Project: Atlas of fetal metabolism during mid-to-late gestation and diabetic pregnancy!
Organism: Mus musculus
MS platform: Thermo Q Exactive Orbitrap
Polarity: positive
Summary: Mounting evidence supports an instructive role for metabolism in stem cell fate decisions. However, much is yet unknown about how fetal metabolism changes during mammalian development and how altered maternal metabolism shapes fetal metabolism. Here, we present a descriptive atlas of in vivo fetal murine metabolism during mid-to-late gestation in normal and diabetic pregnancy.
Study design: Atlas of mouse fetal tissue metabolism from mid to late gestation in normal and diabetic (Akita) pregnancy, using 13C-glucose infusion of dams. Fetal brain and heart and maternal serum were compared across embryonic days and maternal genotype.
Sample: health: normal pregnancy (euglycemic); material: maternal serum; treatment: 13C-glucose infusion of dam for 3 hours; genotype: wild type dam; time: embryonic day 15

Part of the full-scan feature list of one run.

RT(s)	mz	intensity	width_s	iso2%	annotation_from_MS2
96	245.2256	2.0e6	25	-
96	280.3856	1.5e6	22	-
96	280.2755	1.2e6	24	-
96	362.7576	9.2e5	27	-
96	451.1626	9.0e5	16	-
96	304.1743	7.5e5	19	-
96	184.1690	6.8e5	33	-
96	611.5337	6.2e5	22	-
96	83.0850	5.9e5	19	-
99	280.2626	2.9e8	27	1
99	297.2889	3.6e7	27	-	C18H37N2O+
99	537.5337	3.6e7	22	6	C34H69N2O2+
99	299.3045	2.8e7	27	2	C18H39N2O+
99	298.2729	1.5e7	22	-
99	559.5180	1.5e7	22	-
99	263.2361	9.8e6	27	-	C18H31O+
99	535.5180	7.8e6	22	-
99	243.1822	7.7e6	25	-
99	404.2178	6.6e6	22	43
99	387.1916	5.3e6	22	14
99	566.5671	3.1e6	24	-
99	282.3325	3.0e6	24	-
99	265.2516	2.8e6	27	-
99	282.4070	2.4e6	33	-
99	282.2988	1.5e6	24	-
99	563.4107	1.1e6	19	-
99	282.3412	1.0e6	24	-
99	507.4871	9.6e5	22	-
99	563.1956	9.6e5	24	-
99	70.5688	9.5e5	27	-
99	282.2113	9.2e5	19	-
99	666.4463	8.3e5	22	-
99	589.5641	7.9e5	19	-
99	416.2269	7.5e5	14	-
99	70.0649	6.2e5	27	-
99	317.2311	6.0e5	22	-
99	105.0699	5.8e5	16	-
99	261.2205	5.8e5	25	-
99	254.2469	5.6e5	22	-
99	140.8854	5.4e5	22	-
101	404.2055	7.7e7	25	4	C22H30NO6+
101	256.2626	3.0e7	25	2
101	387.1788	2.1e7	19	4
101	296.2573	1.7e7	22	2
101	278.2471	1.7e7	22	12
101	509.5024	3.8e6	22	-
101	282.1513	2.8e6	30	-
101	403.1738	2.3e6	19	-
101	316.2108	1.9e6	16	-
101	308.2208	1.8e6	22	-
101	280.1378	1.8e6	30	-
101	668.4632	1.7e6	19	-
101	270.2418	1.6e6	19	-
101	481.4710	1.6e6	19	-
101	511.5186	1.5e6	25	-
101	267.1218	1.4e6	19	-
101	280.3899	1.3e6	33	-
101	485.3569	1.3e6	22	-
101	295.2733	9.0e5	25	-
101	347.2889	9.0e5	33	-
101	432.2366	7.2e5	27	-
101	418.1846	7.0e5	25	-
101	121.0638	6.8e5	19	-
101	119.0483	6.6e5	25	-
101	247.2412	6.3e5	33	-
101	282.2525	5.7e5	27	-
101	280.3261	5.5e5	22	-
101	153.0904	5.5e5	27	-
101	196.1690	5.2e5	30	-
101	299.2572	5.1e5	19	-
101	210.1846	5.1e5	25	-
104	524.3693	1.8e7	22	6	LPC 18:0, C26H54NO7P [M+H]+
104	316.2834	1.4e7	19	-	C18H38NO3+
104	314.2677	1.1e7	19	-
104	294.2417	8.3e6	22	-
104	568.3377	7.0e6	22	8	LPC 22:6, C30H50NO7P [M+H]+
104	419.1685	5.4e6	19	-
104	312.2521	5.1e6	22	-
104	228.2315	4.1e6	22	-
104	310.2364	3.9e6	22	-
104	436.1951	3.6e6	19	-
104	292.2260	3.1e6	19	-
104	420.2003	3.0e6	19	-
104	283.1165	2.8e6	19	-
104	200.2003	2.2e6	19	-
104	280.2141	1.9e6	27	-
104	307.2367	1.7e6	17	-
104	272.1848	1.2e6	14	-
104	526.2909	1.1e6	22	-
104	326.2313	1.0e6	19	-
104	198.1846	9.6e5	25	-
104	214.1795	8.5e5	14	-
104	290.2102	7.8e5	19	-
104	282.2157	7.3e5	24	-
104	291.2420	6.8e5	16	-
104	282.2475	5.9e5	25	-
104	242.2106	5.7e5	14	-
104	255.1582	5.7e5	25	-
104	800.5563	5.4e5	19	-
104	171.1010	5.3e5	27	-
104	430.2015	5.2e5	25	-
104	325.2475	5.2e5	17	-
104	510.3538	5.1e5	22	-
104	105.0688	5.0e5	19	-
104	273.2892	4.9e5	30	-
107	496.3381	4.1e7	19	7	LPC 16:0, C24H50NO7P [M+H]+
107	520.3380	9.7e6	19	-	LPC 18:2, C26H50NO7P [M+H]+
107	163.1324	6.7e6	14	-
107	258.2783	6.3e6	19	-
107	544.3379	5.1e6	22	-	LPC 20:4, C28H50NO7P [M+H]+
107	328.2470	3.1e6	17	-
107	522.3547	2.9e6	22	-
107	180.1589	2.4e6	14	-
107	276.2315	2.3e6	22	-
107	401.1581	2.0e6	19	-
107	242.1742	1.9e6	22	-
107	330.2625	1.7e6	17	-
107	454.2912	1.3e6	19	-
107	228.1951	1.2e6	22	-
107	200.1638	1.0e6	17	-
107	248.1637	8.4e5	14	-
107	482.3227	8.2e5	25	-
107	400.3412	5.5e5	14	-
107	183.1487	5.2e5	11	-
107	365.2997	5.0e5	19	-
110	186.1483	4.8e6	11	-
110	171.1487	4.4e6	14	-
110	360.2003	1.5e6	11	-
110	469.1735	1.0e6	11	-
110	109.1012	8.8e5	25	-
110	494.3224	7.2e5	17	-
110	216.1952	7.1e5	17	-
110	288.2522	7.0e5	28	-
110	228.1587	6.8e5	22	-
110	226.1430	6.7e5	19	-
110	249.1954	6.2e5	19	-
110	272.2574	5.9e5	22	-
110	309.2248	4.9e5	14	-
110	246.1693	4.9e5	14	-
112	241.1902	2.5e7	11	-
112	172.1327	1.4e7	14	-	C9H18NO2+
112	230.2471	1.4e7	14	-
112	363.2151	4.4e6	11	-
112	212.1639	2.5e6	19	-
112	347.2202	2.1e6	34	-
112	345.2046	1.3e6	17	-
112	210.1482	1.3e6	11	-
112	155.1061	1.1e6	17	-
112	224.1637	1.1e6	11	-
112	344.2264	1.1e6	11	-
112	244.1901	1.1e6	14	-
112	182.1536	9.4e5	19	-
112	388.2525	7.5e5	11	-
112	361.1998	7.3e5	14	-
112	628.4924	7.0e5	11	-
112	644.4859	6.7e5	11	-
112	243.2058	5.5e5	8	-
112	324.2005	5.4e5	11	-
115	190.1433	8.6e6	11	28
115	229.1903	8.1e6	11	-
115	170.1534	3.8e6	11	-
115	188.1641	2.3e6	11	-
115	221.1691	2.2e6	31	-
115	221.1640	1.7e6	14	-
115	158.1170	1.4e6	28	-
115	152.1277	1.3e6	8	-
115	282.2222	1.3e6	44	-
115	434.1789	8.6e5	11	-
115	292.2109	8.1e5	14	-
115	207.1486	8.0e5	8	-
115	198.1484	5.4e5	22	-
115	186.1118	4.9e5	19	-
118	192.1588	1.4e9	14	-	Triisopropanolamine, C9H21NO3 [M+H]+
118	174.1484	1.4e7	17	-
118	302.1949	5.6e6	11	-
118	88.0751	5.0e6	11	-
118	193.1556	3.0e6	11	-
118	256.1743	2.9e6	8	-
118	215.1746	2.4e6	11	-
118	239.1478	1.7e6	8	-
118	391.2958	1.6e6	11	-
121	201.1590	1.3e8	14	-
121	184.1328	9.5e6	17	-	C10H18NO2+
121	192.1497	5.4e6	20	-
121	160.1327	4.9e6	26	-	C8H18NO2+
121	195.1220	4.8e6	17	-
121	192.1518	4.7e6	17	-
121	256.1299	4.2e6	14	-
121	156.1379	2.3e6	23	-
121	223.1409	2.2e6	11	-
121	192.1765	1.7e6	20	-
121	212.1485	1.6e6	17	-
121	247.1656	1.4e6	11	-
121	192.1234	1.4e6	14	-
121	192.1944	1.1e6	26	-
121	185.1278	1.1e6	14	-
121	349.2359	9.6e5	29	-
121	193.1317	8.2e5	11	-
121	202.1560	8.0e5	17	-
121	282.3995	7.5e5	17	-
121	310.2213	7.1e5	29	-
121	138.1274	6.2e5	29	-
121	687.4477	6.0e5	14	-
121	402.2105	5.5e5	8	-
121	139.1113	5.1e5	34	-
121	206.0799	4.9e5	11	-
124	200.1446	8.4e6	29	12
124	187.1437	5.1e6	29	-	C9H19N2O2+
124	199.1481	2.3e6	26	62
124	192.1399	1.3e6	20	-
124	142.1223	1.1e6	32	-
124	218.1552	7.3e5	32	-
126	114.0913	1.9e6	29	-
126	304.2597	5.4e5	29	-
132	198.0519	1.7e7	21	1	C5H13NO5P+
132	181.0256	1.0e7	24	-
132	151.0961	2.5e6	27	-
132	168.1225	1.6e6	30	-
132	146.1171	1.4e6	35	-	C7H16NO2+
132	462.2962	1.3e6	15	-
132	162.1121	5.1e5	33	-
135	170.1171	1.6e6	60	-
135	118.0861	8.7e5	26	-
135	222.0519	6.9e5	33	-
138	192.1902	1.8e6	15	-
138	173.1281	8.3e5	36	-
141	208.1537	1.9e6	42	-
141	251.1018	7.9e5	51	-
147	247.1069	1.2e6	49	5
150	192.0685	4.9e5	52	-
153	202.1795	7.8e6	37	-
153	160.0964	6.5e5	49	-
156	123.0552	1.8e7	25	-
156	194.0805	6.8e5	51	-
163	153.0654	1.1e7	34	-	C7H8N2O2 [M+H]+
163	188.1277	1.9e6	61	-
166	148.0423	1.2e6	46	-	C5H10NO2S+
166	180.0650	7.1e5	52	-	C9H10NO3+
172	146.0267	1.8e6	44	5
172	233.0914	1.4e6	40	-
178	232.1536	5.9e5	47	-
181	148.1328	5.9e5	40	-
184	281.2942	5.2e5	43	-
193	206.0806	2.6e6	34	-	Indolelactic acid, C11H11NO3 [M+H]+
193	104.0707	1.0e6	151	-
200	150.1121	2.3e6	34	-
209	134.0597	2.8e6	19	-
209	134.0267	1.4e6	31	4
212	220.1172	1.3e6	44	-
215	173.0916	5.0e5	41	-
218	250.1276	5.9e5	34	10
222	132.0653	9.8e5	25	-	C5H10NO3+
225	210.1328	2.7e7	38	1
225	218.1379	5.8e5	47	6
228	258.1690	7.9e5	19	-
231	132.0652	1.1e6	31	-	C5H10NO3+
234	114.0661	2.5e7	31	-
234	166.0857	2.5e7	16	-	C9H12NO2+
234	227.1242	7.4e5	19	-
237	158.1171	1.1e7	34	-
237	192.0683	6.6e5	22	4
237	229.1538	4.9e5	47	-
240	141.0654	1.5e6	28	-	C6H9N2O2+
244	166.0857	4.1e7	15	-	C9H12NO2+
244	120.0806	4.7e6	22	-	C8H10N+
244	208.1173	1.5e6	31	2
244	214.1373	1.1e6	28	-
244	294.1535	5.7e5	31	10
247	162.0756	4.9e5	38	-
250	88.0760	2.3e6	9	-
253	137.0805	3.5e6	19	-
253	154.1069	1.2e6	22	-
259	88.0760	1.6e7	16	-
262	86.0968	1.6e6	13	-
262	112.0505	1.2e6	19	-
262	132.1174	5.6e5	20	-
266	144.1015	2.2e7	32	-	C7H14NO2+
266	145.1048	1.7e6	32	-
266	171.1122	1.4e6	318	-	C8H15N2O2+
266	228.0970	1.1e6	26	-
269	132.1016	6.5e7	38	-
269	133.1049	4.7e6	38	-
269	217.0675	7.9e5	22	-
272	209.0913	1.4e6	26	-	Kynurenine, C10H12N2O3 [M+H]+
272	234.0761	6.1e5	76	4
276	204.1223	4.9e7	32	3	C9H18NO4+
276	76.0761	6.1e5	22	-
276	132.1428	6.0e5	22	-
279	121.0718	1.3e7	28	-
279	198.0867	1.5e6	32	-	N-Acetylhistidine, C8H11N3O3 [M+H]+
279	132.0859	6.3e5	26	-
279	132.1185	6.2e5	41	-
285	132.1410	5.7e5	16	-
285	132.0840	5.0e5	10	-
288	118.1196	8.8e5	13	-
288	118.0512	7.2e5	13	-
288	202.1180	6.5e5	35	53
288	118.0712	6.0e5	19	-
291	118.0726	1.0e6	25	-
291	320.1802	5.9e5	25	17
291	118.0827	5.3e5	22	-
294	118.0861	8.9e7	29	-
294	119.0894	5.0e6	22	1
294	248.1482	1.2e6	31	4	CAR 4:0;O, C11H21NO5 [M+H]+
297	150.0578	2.3e7	28	5	Methionine, C5H11NO2S [M+H]+
297	189.0863	1.8e6	34	16	Aceglutamide, C7H12N2O4 [M+H]+
297	133.0314	1.6e6	25	5
297	151.0611	1.3e6	28	4
297	118.1207	8.0e5	19	-
297	118.0905	5.8e5	32	-
300	227.0781	9.3e5	19	-
304	409.1852	1.8e6	16	3	C22H25N4O4+
307	205.0964	1.8e7	25	-	C11H13N2O2+
307	188.0700	6.7e6	25	1
307	416.1832	6.7e5	25	-
307	146.0595	5.2e5	25	45
313	134.1172	1.5e7	28	-	Diisopropanolamine, C6H15NO2 [M+H]+
313	138.0545	8.1e6	27	1
313	147.0759	1.2e6	24	-
316	405.1405	5.3e6	21	3
316	332.1455	3.7e6	18	2
316	350.1018	3.1e6	15	4
319	139.0498	1.5e6	24	-
322	201.0516	2.7e7	21	1
322	401.0956	5.3e6	18	3
322	423.0774	2.6e6	27	3
322	304.1143	1.9e6	21	-
322	218.0780	1.6e6	21	-
322	223.0333	1.6e6	40	-
322	204.1334	6.3e5	24	-
325	244.0918	6.7e5	27	-
325	188.1275	6.0e5	24	-
325	348.1403	4.9e5	21	-
328	318.1299	1.6e7	18	2
328	104.0707	3.8e6	30	-	C4H10NO2+
328	148.0963	1.6e6	24	-	Hydroxyisoleucine, C6H13NO3 [M+H]+
328	166.1069	1.5e6	21	-
328	72.0813	9.6e5	9	-
331	175.0708	1.3e6	21	7
334	170.0918	8.1e6	33	-	C7H12N3O2+
334	330.1298	2.1e6	18	2
334	118.0518	6.4e5	15	-
334	329.1726	6.0e5	24	-
334	118.0712	5.3e5	15	-
337	118.0861	5.5e7	24	-
337	130.0860	6.6e6	21	1	C6H12NO2+
337	72.0813	2.0e6	15	-
340	118.0724	6.4e5	24	-
343	316.1142	8.1e5	15	-
352	189.1227	2.1e6	25	3
352	327.1569	1.1e6	31	4
352	116.0835	1.1e6	22	-
352	116.1043	9.0e5	28	2
352	70.0656	7.3e5	12	-
352	116.0668	6.3e5	12	-
356	116.0705	1.1e8	25	2
356	117.0738	8.1e6	25	5
356	231.1330	1.6e6	22	4	C10H19N2O4+
359	116.1032	1.0e6	9	2
359	116.0850	9.4e5	16	-
359	116.0747	9.0e5	22	50
359	116.0662	6.3e5	28	-
359	116.0823	5.1e5	16	-
362	248.1231	2.2e6	22	2
362	116.0572	1.3e6	22	-
362	116.0369	8.7e5	31	-
362	970.5864	5.5e5	48	-
365	133.0604	1.4e7	28	1
365	115.0503	4.0e6	28	-
365	136.0753	8.2e5	22	-
365	116.0736	8.1e5	28	-
368	182.0806	1.1e7	25	-	C9H12NO3+
368	146.0807	1.1e6	22	-	C6H12NO3+
368	143.0811	9.0e5	22	-
368	165.0540	8.0e5	25	-
368	970.3642	5.2e5	51	-
371	162.1118	7.1e7	12	1	C7H16NO3+
371	122.0810	6.2e6	22	-
371	155.0422	8.0e5	25	-	C4H8N2NaO3+
374	162.1658	6.1e5	19	-
374	333.1675	5.1e5	22	-
377	160.1328	3.2e7	22	2
377	162.1048	5.3e5	22	-
377	162.1064	4.9e5	19	-
381	203.1384	1.9e6	19	-
381	166.0526	1.7e6	19	4	Methionine sulfoxide, C5H11NO3S [M+H]+
381	146.1171	1.7e6	22	-	C7H16NO2+
381	162.0903	6.1e5	13	-
381	162.0581	5.4e5	22	-
384	175.1072	9.3e6	19	1
384	234.0762	6.3e5	84	-
384	197.0890	5.7e5	22	-
387	104.0707	3.1e6	19	-
397	104.0707	2.9e6	31	-
400	259.0916	3.5e6	16	7	C10H15N2O6+
400	169.0351	1.1e6	16	-
404	241.1287	2.4e6	18	-
407	284.1328	7.1e5	34	39	C10H22NO8+
407	239.1381	4.9e5	50	-
409	198.0966	1.8e7	15	6
